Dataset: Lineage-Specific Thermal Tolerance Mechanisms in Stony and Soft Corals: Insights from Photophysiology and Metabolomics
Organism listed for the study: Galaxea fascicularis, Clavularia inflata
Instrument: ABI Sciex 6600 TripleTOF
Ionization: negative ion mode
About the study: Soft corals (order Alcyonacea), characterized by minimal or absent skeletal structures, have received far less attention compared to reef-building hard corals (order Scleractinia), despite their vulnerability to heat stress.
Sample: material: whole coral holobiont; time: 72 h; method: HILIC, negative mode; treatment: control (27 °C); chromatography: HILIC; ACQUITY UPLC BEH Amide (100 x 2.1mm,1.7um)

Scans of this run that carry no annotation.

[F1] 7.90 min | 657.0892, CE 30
141.0158:6 559.1245:11 575.0964:100 586.3489:11 597.0552:23 620.7831:35 657.0808:95

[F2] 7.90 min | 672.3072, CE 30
672.2521:15 672.2758:8 672.3062:100 672.3849:46

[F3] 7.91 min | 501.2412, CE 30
96.0115:11 484.2126:100

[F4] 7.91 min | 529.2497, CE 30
127.0527:13 145.0579:14 286.1666:100 511.2805:13 512.2122:38 512.2326:76

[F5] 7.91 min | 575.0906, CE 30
531.1169:100 557.2662:68

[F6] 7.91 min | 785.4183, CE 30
785.3927:63 785.4241:100 785.4883:25

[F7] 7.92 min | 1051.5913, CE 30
933.6463:18 1051.5798:100

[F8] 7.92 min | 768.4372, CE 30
520.2905:2 644.2872:5 693.7810:5 751.4111:8 768.4331:100

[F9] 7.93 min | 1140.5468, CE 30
1020.3726:48 1122.5383:100

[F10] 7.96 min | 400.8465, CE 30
260.8641:11 340.8293:100

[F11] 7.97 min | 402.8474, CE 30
59.0138:12 232.9030:5 262.8610:20 265.1514:11 274.1993:5 296.8761:7 300.8508:7 340.9159:7 342.8288:100 358.8633:8

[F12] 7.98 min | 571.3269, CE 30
397.2261:100

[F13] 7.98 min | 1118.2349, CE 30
830.2714:1 1038.2847:1 1118.2421:100

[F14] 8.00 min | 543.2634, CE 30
224.0660:3 229.1342:4 241.1002:4 265.1478:4 300.1824:16 397.1976:4 519.6336:4 525.2628:8 526.2442:18 543.2681:100

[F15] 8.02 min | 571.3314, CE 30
59.0157:3 265.1469:6 355.1990:8 397.2259:13 444.8636:2 571.3353:100

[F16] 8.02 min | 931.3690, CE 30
265.1513:40 931.3702:100

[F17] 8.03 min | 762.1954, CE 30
95.9752:100 141.0189:46

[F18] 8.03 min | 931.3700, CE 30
265.1490:43 871.4077:1 931.3742:100

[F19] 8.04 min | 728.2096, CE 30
61.9889:14 161.0439:1 341.1112:1 587.1863:1 665.2128:1 728.2144:100

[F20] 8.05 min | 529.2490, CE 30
172.1189:4 241.0980:5 242.0762:2 256.1301:2 269.1294:10 286.1625:29 383.1838:26 494.2545:20 512.2179:7 529.2462:100

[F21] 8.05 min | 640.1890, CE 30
61.9890:87 596.2883:100

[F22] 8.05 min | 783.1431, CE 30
116.9289:100 783.1431:49

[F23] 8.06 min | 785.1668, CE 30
116.9298:29 665.1442:69 785.1747:100

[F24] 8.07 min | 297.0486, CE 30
59.0171:56 190.9207:100

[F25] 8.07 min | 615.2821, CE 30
256.1244:10 265.1373:15 615.2913:100

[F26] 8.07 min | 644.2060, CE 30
128.0341:1 515.1685:2 626.1985:8 644.2073:100

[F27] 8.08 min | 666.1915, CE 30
161.0439:21 279.0508:20 341.1106:13 408.1092:14 519.1310:13 537.1362:13 588.1888:29 614.7375:14 648.1699:100 648.3650:32

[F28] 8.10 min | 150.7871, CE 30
59.0146:23 61.9895:8 76.9721:13 76.9902:3 132.9281:100

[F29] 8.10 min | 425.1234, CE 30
61.9882:64 128.0334:65 254.0813:55 260.9597:37 298.8921:100

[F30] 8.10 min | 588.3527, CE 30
570.3012:100

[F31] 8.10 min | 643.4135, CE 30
613.3813:22 625.3108:11 625.3915:4 643.4054:100

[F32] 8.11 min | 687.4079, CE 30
687.2528:10 687.3503:14 687.4083:100

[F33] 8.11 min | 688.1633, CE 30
688.4040:44 688.4152:100

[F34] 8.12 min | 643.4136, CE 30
59.0156:2 625.3422:3 643.4147:100

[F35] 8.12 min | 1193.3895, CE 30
1091.7266:4 1133.3704:100

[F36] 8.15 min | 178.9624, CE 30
59.0137:38 76.9713:4 78.9595:8 90.9719:100 116.9707:11

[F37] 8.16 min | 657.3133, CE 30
141.0210:4 627.3550:3 657.3084:100

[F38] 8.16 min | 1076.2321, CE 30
1076.2092:32 1076.2369:100 1076.3533:11 1076.5006:6

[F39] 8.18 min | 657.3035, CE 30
613.3658:65 639.2986:100

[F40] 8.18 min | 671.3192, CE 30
59.0124:1 653.3135:6 671.3191:100

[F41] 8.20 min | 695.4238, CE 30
59.0153:1 341.1230:1 678.3939:2 695.4321:100

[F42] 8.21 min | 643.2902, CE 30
59.0166:2 528.2677:2 572.3110:7 613.4033:4 625.3413:5 625.3589:3 643.2993:100

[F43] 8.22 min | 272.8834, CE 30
99.9298:4 116.9288:100 125.0103:5 158.8974:4 172.9078:3 176.9109:3 236.8644:11 254.8698:8

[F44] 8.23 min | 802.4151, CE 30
59.0149:4 141.0164:5 802.4250:100

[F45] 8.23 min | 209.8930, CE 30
78.9604:100 158.9244:66 173.9342:17

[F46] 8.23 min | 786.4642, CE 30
61.9907:3 786.4615:100

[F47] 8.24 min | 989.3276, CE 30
830.0100:90 869.2990:100

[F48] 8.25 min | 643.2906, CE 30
59.0135:3 256.1388:3 259.1096:3 497.2346:4 511.2347:4 598.8501:7 625.3264:6 625.3755:6 626.2759:4 643.2872:100

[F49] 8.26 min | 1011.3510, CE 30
454.1470:15 454.1648:17 508.1632:12 526.1793:48 909.3129:9 909.3423:12 951.3155:100 951.3478:67 993.3510:91 1011.3638:37

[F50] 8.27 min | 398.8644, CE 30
238.8926:100 300.8476:29 318.8588:49

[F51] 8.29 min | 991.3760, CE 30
991.3882:100 991.4702:4

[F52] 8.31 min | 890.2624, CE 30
749.2515:1 890.2686:100

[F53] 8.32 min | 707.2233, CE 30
707.2260:100

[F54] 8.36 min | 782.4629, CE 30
680.7155:1 780.0009:2 782.4693:100

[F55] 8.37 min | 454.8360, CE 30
59.0140:50 116.9285:48 141.0151:31 265.1454:28 358.8542:33 374.3336:84 383.8678:85 392.8248:69 418.8253:100 418.8445:53

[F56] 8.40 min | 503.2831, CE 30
59.0154:21 128.0354:55 202.1225:39 256.1280:100 376.9159:24 376.9241:33 441.2408:36 458.8556:22 459.2538:27 466.8651:22

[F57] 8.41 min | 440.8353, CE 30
265.1463:100 266.1481:17 267.1482:75 314.8912:7 314.9174:11 358.8795:6 378.8584:10 380.8175:11 396.9212:7 422.8656:11

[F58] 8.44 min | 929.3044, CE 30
503.1617:10 629.2031:11 647.1869:11 827.3000:26 840.7721:19 869.2805:29 911.2601:20 911.2719:13 911.3065:100 929.3065:35

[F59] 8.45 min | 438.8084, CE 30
265.1473:100 340.8334:3

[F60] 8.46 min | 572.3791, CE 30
59.0160:3 528.3444:24 542.3351:20 554.3718:12 572.3819:100
